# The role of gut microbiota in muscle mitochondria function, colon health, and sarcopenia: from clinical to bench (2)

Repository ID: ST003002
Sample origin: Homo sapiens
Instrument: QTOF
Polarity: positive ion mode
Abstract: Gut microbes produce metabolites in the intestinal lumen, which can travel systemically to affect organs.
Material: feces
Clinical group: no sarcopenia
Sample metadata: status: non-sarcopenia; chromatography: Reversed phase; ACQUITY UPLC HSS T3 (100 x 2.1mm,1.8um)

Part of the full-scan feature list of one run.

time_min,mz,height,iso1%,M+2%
2.78,109.065,4.7e2,-,-
2.78,277.987,4.1e2,-,-
2.78,316.120,2.9e2,-,-
2.78,123.081,2.7e2,-,-
2.78,316.154,2.5e2,-,-
2.79,556.296,6.9e2,-,-
2.79,195.101,6.6e2,-,-
2.79,578.278,6.1e2,-,-
2.79,165.054,5.5e2,-,-
2.79,274.145,4.6e2,-,-
2.79,330.170,3.8e2,-,-
2.79,275.144,3.7e2,-,-
2.79,330.134,3.6e2,-,-
2.79,314.138,3.5e2,-,-
2.79,91.055,3.2e2,-,-
2.80,153.091,8.9e2,-,-
2.80,300.147,8.0e2,-,-
2.80,329.207,6.7e2,-,-
2.80,255.121,4.8e2,-,-
2.80,290.139,4.8e2,-,-
2.80,309.180,4.5e2,-,-
2.80,293.185,4.3e2,-,-
2.80,241.107,3.8e2,-,-
2.81,553.297,5.0e2,-,-
2.81,246.112,4.7e2,-,-
2.81,290.159,4.3e2,-,-
2.81,93.070,3.5e2,-,-
2.81,327.137,3.4e2,-,-
2.81,155.107,3.0e2,-,-
2.81,261.129,2.4e2,-,-
2.82,136.062,1.0e3,-,-
2.82,193.084,4.8e2,-,-
2.82,229.069,4.2e2,-,-
2.82,196.097,8.6e2,-,-
2.82,310.145,4.7e2,-,-
2.82,267.169,3.4e2,-,-
2.83,256.190,5.0e2,-,-
2.83,159.993,3.6e2,-,-
2.83,293.150,3.3e2,-,-
2.83,224.128,2.9e2,-,-
2.83,284.127,2.7e2,-,-
2.84,272.128,5.6e2,-,-
2.84,548.268,3.5e2,-,-
2.84,450.212,3.4e2,-,-
2.84,146.059,3.2e2,-,-
2.85,315.134,7.4e2,-,-
2.85,317.148,3.9e2,-,-
2.85,239.128,3.4e2,-,-
2.86,358.207,7.4e2,-,-
2.86,363.162,7.0e2,-,-
2.86,111.044,3.0e2,-,-
2.86,126.022,2.6e2,-,-
2.87,307.172,7.5e2,-,-
2.87,362.207,6.7e2,-,-
2.87,104.993,3.9e2,-,-
2.87,287.141,3.8e2,-,-
2.87,94.041,3.6e2,-,-
2.87,221.165,1.0e3,-,-
2.87,141.091,4.6e2,-,-
2.87,271.115,2.7e2,-,-
2.88,199.181,7.2e2,-,-
2.88,447.220,5.5e2,-,-
2.88,177.948,3.2e2,-,-
2.88,281.100,3.2e2,-,-
2.89,237.110,4.2e2,-,-
2.90,425.239,4.5e2,-,-
2.90,191.022,2.7e2,-,-
2.91,184.112,8.1e2,-,-
2.91,285.125,3.4e2,-,-
2.92,197.118,5.4e2,-,-
2.92,234.133,8.6e2,-,-
2.92,425.191,8.0e2,-,-
2.92,160.076,5.6e2,-,-
2.92,144.081,4.9e2,-,-
2.92,303.135,4.6e2,-,-
2.92,91.055,3.1e2,-,-
2.92,155.107,3.0e2,-,-
2.92,310.166,2.7e2,-,-
2.93,72.081,3.4e2,-,-
2.93,217.099,3.4e2,-,-
2.93,79.055,3.3e2,-,-
2.94,331.165,9.1e2,-,-
2.94,340.174,5.3e2,-,-
2.94,358.164,3.2e2,-,-
2.94,199.095,2.7e2,-,-
2.95,463.123,7.9e2,-,-
2.95,300.155,4.5e2,-,-
2.95,263.140,4.3e2,-,-
2.95,167.070,4.2e2,-,-
2.95,359.161,4.0e2,-,-
2.95,300.123,3.9e2,-,-
2.95,137.060,3.5e2,-,-
2.95,283.115,3.1e2,-,-
2.96,181.086,3.0e2,-,-
2.97,269.137,4.5e2,-,-
2.97,235.095,3.8e2,-,-
2.97,190.050,3.6e2,-,-
2.97,297.131,2.6e2,-,-
2.97,350.160,6.4e2,-,-
2.97,275.146,3.0e2,-,-
2.98,332.170,5.3e2,-,-
2.98,299.140,4.0e2,-,-
2.98,139.075,3.1e2,-,-
2.98,136.922,2.7e2,-,-
2.99,376.222,7.0e2,-,-
2.99,171.101,4.2e2,-,-
2.99,93.070,3.2e2,-,-
2.99,354.135,3.2e2,-,-
3.00,245.186,1.1e3,-,-
3.00,153.980,3.0e2,-,-
3.01,363.191,4.1e2,-,-
3.01,111.984,3.2e2,-,-
3.02,293.186,5.9e2,-,-
3.02,345.237,3.7e2,-,-
3.02,281.149,8.7e2,-,-
3.02,329.150,3.8e2,-,-
3.03,113.986,5.4e2,-,-
3.03,132.102,2.7e2,-,-
3.04,95.086,6.7e2,-,-
3.04,229.061,5.5e2,-,-
3.04,264.070,5.1e2,-,-
3.04,282.146,4.6e2,-,-
3.04,283.065,4.4e2,-,-
3.05,207.078,5.9e2,-,-
3.06,402.233,4.9e2,-,-
3.06,242.117,4.6e2,-,-
3.06,248.139,4.2e2,-,-
3.06,284.127,2.2e2,-,-
3.07,229.097,9.8e2,-,-
3.07,407.187,4.7e2,-,-
3.07,107.049,3.0e2,-,-
3.07,297.129,2.9e2,-,-
3.08,227.127,7.6e2,-,-
3.08,158.096,7.3e2,-,-
3.08,201.993,6.9e2,-,-
3.08,168.033,5.9e2,-,-
3.08,258.149,5.6e2,-,-
3.08,243.019,4.2e2,-,-
3.08,284.995,4.0e2,-,-
3.08,340.153,2.8e2,-,-
3.08,315.136,2.6e2,-,-
3.08,243.121,2.3e2,-,-
3.09,327.170,6.9e2,-,-
3.09,476.226,6.4e2,-,-
3.09,187.028,5.2e2,-,-
3.10,269.137,5.5e2,-,-
3.10,191.107,3.7e2,-,-
3.10,275.139,3.2e2,-,-
3.11,253.143,4.0e2,-,-
3.11,130.065,3.7e2,-,-
3.11,85.065,3.5e2,-,-
3.11,241.106,3.1e2,-,-
3.12,97.065,3.2e2,-,-
3.13,104.993,3.8e2,-,-
3.13,239.090,3.2e2,-,-
3.13,232.133,3.1e2,-,-
3.14,514.254,4.8e2,-,-
3.14,79.055,4.0e2,-,-
3.15,235.111,7.8e2,-,-
3.15,365.174,7.8e2,-,-
3.15,183.101,7.1e2,-,-
3.15,195.101,5.9e2,-,-
3.15,424.218,4.8e2,-,-
3.15,354.238,3.7e2,-,-
3.15,280.155,3.6e2,-,-
3.15,159.992,3.2e2,-,-
3.15,177.948,2.9e2,-,-
3.16,286.249,4.2e2,-,-
3.17,265.105,9.1e2,-,-
3.17,302.149,5.7e2,-,-
3.17,109.064,5.1e2,-,-
3.17,320.160,3.5e2,-,-
3.17,225.111,1.0e3,-,-
3.17,207.101,9.2e2,-,-
3.17,142.976,9.1e2,-,-
3.17,307.165,7.5e2,-,-
3.17,95.049,6.4e2,-,-
3.17,344.150,3.5e2,-,-
3.17,272.937,2.9e2,-,-
3.18,209.117,8.3e2,-,-
3.18,249.111,4.4e2,-,-
3.18,300.123,3.2e2,-,-
3.18,274.106,3.0e2,-,-
3.19,130.159,3.5e2,-,-
3.20,496.243,4.6e2,-,-
3.20,215.126,4.4e2,-,-
3.20,327.139,3.8e2,-,-
3.21,144.081,6.7e2,-,-
3.21,223.124,6.6e2,-,-
3.21,456.249,3.9e2,-,-
3.21,169.122,3.4e2,-,-
3.21,262.119,4.9e2,-,-
3.21,315.135,4.3e2,-,-
3.22,378.213,4.7e2,-,-
3.22,281.100,3.4e2,-,-
3.23,332.159,4.5e2,-,-
3.23,307.117,4.3e2,-,-
3.23,93.070,3.6e2,-,-
3.23,476.226,3.4e2,-,-
3.24,139.039,6.3e2,-,-
3.24,165.090,6.2e2,-,-
3.24,149.096,3.7e2,-,-
3.24,98.962,3.4e2,-,-
3.24,111.044,3.1e2,-,-
3.25,269.175,9.6e2,-,-
3.25,453.209,9.0e2,-,-
3.25,415.253,6.8e2,-,-
3.25,283.111,6.0e2,-,-
3.25,271.145,4.8e2,-,-
3.25,239.127,3.7e2,-,-
3.26,99.044,8.8e2,-,-
3.26,311.053,6.7e2,-,-
3.26,185.116,5.7e2,-,-
3.26,289.070,5.1e2,-,-
3.26,123.081,2.8e2,-,-
3.26,85.065,2.8e2,-,-
3.26,271.114,2.3e2,-,-
3.26,167.106,1.1e3,-,-
3.26,223.095,6.5e2,-,-
3.26,238.144,6.0e2,-,-
3.26,113.060,5.0e2,-,-
3.27,91.055,5.2e2,-,-
3.27,258.206,4.5e2,-,-
3.27,132.102,2.7e2,-,-
3.28,343.165,7.9e2,-,-
3.29,282.191,8.6e2,-,-
3.29,321.147,5.6e2,-,-
3.31,53.020,3.9e2,-,-
3.31,293.101,3.0e2,-,-
3.32,164.144,3.3e2,-,-
3.34,256.964,1.0e3,-,-
3.36,113.964,3.0e2,-,-
3.36,393.151,9.6e2,-,-
3.38,279.169,5.6e2,-,-
3.38,376.223,5.3e2,-,-
3.38,347.123,4.9e2,-,-
3.38,269.133,3.3e2,-,-
3.39,497.235,8.6e2,-,-
3.39,295.162,3.3e2,-,-
3.39,130.159,2.6e2,-,-
3.40,305.160,5.7e2,-,-
3.40,480.221,5.4e2,-,-
3.40,98.963,3.2e2,-,-
3.41,314.175,7.6e2,-,-
3.41,115.076,3.4e2,-,-
3.41,309.131,3.1e2,-,-
3.42,159.992,2.9e2,-,-
3.44,341.186,3.5e2,-,-
3.45,164.144,8.2e2,-,-
3.45,305.186,3.7e2,-,-
3.46,254.136,4.4e2,-,-
3.46,442.269,3.5e2,-,-
3.46,81.033,3.0e2,-,-
3.46,127.076,3.0e2,-,-
3.46,232.154,4.3e2,-,-
3.46,253.105,3.6e2,-,-
3.48,272.937,2.7e2,-,-
3.49,184.096,3.8e2,-,-
3.50,144.081,8.7e2,-,-
3.50,132.102,4.0e2,-,-
3.50,104.993,3.4e2,-,-
3.50,243.121,3.0e2,-,-
3.50,240.122,2.9e2,-,-
3.51,283.115,5.5e2,-,-
3.51,472.279,1.0e3,-,-
3.51,541.261,5.0e2,-,-
3.52,494.200,7.1e2,-,-
3.52,311.145,3.0e2,-,-
3.53,191.107,8.9e2,-,-
3.53,163.112,3.9e2,-,-
3.54,123.081,2.6e2,-,-
3.55,131.085,4.4e2,-,-
3.55,97.065,3.1e2,-,-
3.56,149.096,4.6e2,-,-
3.56,107.049,3.9e2,-,-
3.57,345.142,8.0e2,-,-
3.57,198.128,6.2e2,-,-
3.57,124.076,4.9e2,-,-
3.57,417.202,4.6e2,-,-
3.57,85.065,3.7e2,-,-
3.59,69.995,4.0e2,-,-
3.59,79.055,3.6e2,-,-
3.59,321.132,3.4e2,-,-
3.59,107.086,2.9e2,-,-
3.60,319.129,8.3e2,-,-
3.60,341.110,7.5e2,-,-
3.60,165.091,6.9e2,-,-
3.60,269.137,4.8e2,-,-
3.60,269.174,4.3e2,-,-
3.60,287.140,3.9e2,-,-
3.60,343.107,2.9e2,-,-
3.61,153.091,4.2e2,-,-
3.61,172.976,3.9e2,-,-
3.61,208.097,5.2e2,-,-
3.61,286.201,3.7e2,-,-
3.61,213.113,2.8e2,-,-
3.62,483.183,4.7e2,-,-
3.62,98.962,2.9e2,-,-
3.63,323.193,5.3e2,-,-
3.63,255.122,3.1e2,-,-
3.64,241.105,6.3e2,-,-
3.65,357.181,9.2e2,-,-
3.65,500.275,4.6e2,-,-
3.65,295.115,2.9e2,-,-
3.66,226.108,9.2e2,-,-
3.66,293.186,7.1e2,-,-
3.66,424.189,5.6e2,-,-
3.66,123.044,5.5e2,-,-
3.66,95.049,5.3e2,-,-
3.66,460.232,7.0e2,-,-
3.66,205.017,6.0e2,-,-
3.66,406.233,3.5e2,-,-
3.67,167.106,1.0e3,-,-
3.67,182.081,9.8e2,-,-
3.67,314.139,5.9e2,-,-
3.67,125.096,4.4e2,-,-
3.67,361.113,3.3e2,-,-
3.67,141.091,3.1e2,-,-
3.68,332.149,5.6e2,-,-
3.68,164.071,5.5e2,-,-
3.68,354.131,2.9e2,-,-
3.68,169.085,2.7e2,-,-
3.69,93.070,3.8e2,-,-
3.70,225.111,9.0e2,-,-
3.70,70.981,2.7e2,-,-
3.71,211.133,8.1e2,-,-
3.71,207.100,7.7e2,-,-
3.71,109.065,4.7e2,-,-
3.71,253.105,4.4e2,-,-
3.71,91.055,3.9e2,-,-
3.71,94.041,3.8e2,-,-
3.71,137.097,3.6e2,-,-
3.71,133.102,3.0e2,-,-
3.71,107.085,2.9e2,-,-
3.71,179.107,6.8e2,-,-
3.71,193.122,4.1e2,-,-
3.71,293.100,3.7e2,-,-
3.71,139.075,2.4e2,-,-
3.72,301.116,6.0e2,-,-
3.72,463.123,5.9e2,-,-
3.72,107.049,3.1e2,-,-
3.73,166.087,5.7e2,-,-
3.73,177.948,3.3e2,-,-
3.73,111.044,2.9e2,-,-
3.74,267.158,3.3e2,-,-
3.75,169.122,3.8e2,-,-
3.75,299.110,1.0e3,-,-
3.75,87.044,9.1e2,-,-
3.75,401.279,7.0e2,-,-
3.75,337.171,4.0e2,-,-
3.75,120.081,3.8e2,-,-
3.75,71.049,3.5e2,-,-
3.76,98.962,3.9e2,-,-
3.77,237.140,7.6e2,-,-
3.77,225.148,5.9e2,-,-
3.78,251.175,9.1e2,-,-
3.78,123.081,4.4e2,-,-
3.79,454.316,4.8e2,-,-
3.79,337.069,4.4e2,-,-
3.79,151.112,4.2e2,-,-
3.79,104.993,3.5e2,-,-
3.79,516.257,2.9e2,-,-
3.79,323.146,2.9e2,-,-
3.80,157.974,3.0e2,-,-
3.81,289.118,6.1e2,-,-
3.81,335.145,2.8e2,-,-
3.82,205.122,4.3e2,-,-
3.83,657.365,8.4e2,-,-
3.83,183.138,4.4e2,-,-
3.84,303.171,3.9e2,-,-
3.84,339.182,3.5e2,-,-
3.84,309.131,3.3e2,-,-
3.85,141.040,2.7e2,-,-
3.85,175.028,3.6e2,-,-
3.86,81.070,6.7e2,-,-
3.86,323.147,3.4e2,-,-
3.86,172.977,3.0e2,-,-
3.87,85.065,4.1e2,-,-
3.88,269.142,9.9e2,-,-
3.88,588.407,9.4e2,-,-
3.88,291.124,6.5e2,-,-
3.88,97.065,3.3e2,-,-
3.88,69.994,2.7e2,-,-
3.89,566.426,1.1e3,39,-
3.89,241.144,8.8e2,-,-
3.90,109.101,4.3e2,-,-
3.90,172.134,3.9e2,-,-
3.90,71.050,2.7e2,-,-
3.90,163.112,2.5e2,-,-
3.90,155.107,6.1e2,-,-
3.90,79.055,4.1e2,-,-
3.91,183.101,1.0e3,-,-
3.91,197.117,7.3e2,-,-
3.91,107.086,4.4e2,-,-
3.91,337.067,2.9e2,-,-
3.92,223.132,1.0e3,-,-
3.92,701.390,6.5e2,-,-
3.92,327.171,5.7e2,-,-
3.92,257.090,4.1e2,-,-
3.92,353.157,3.2e2,-,-
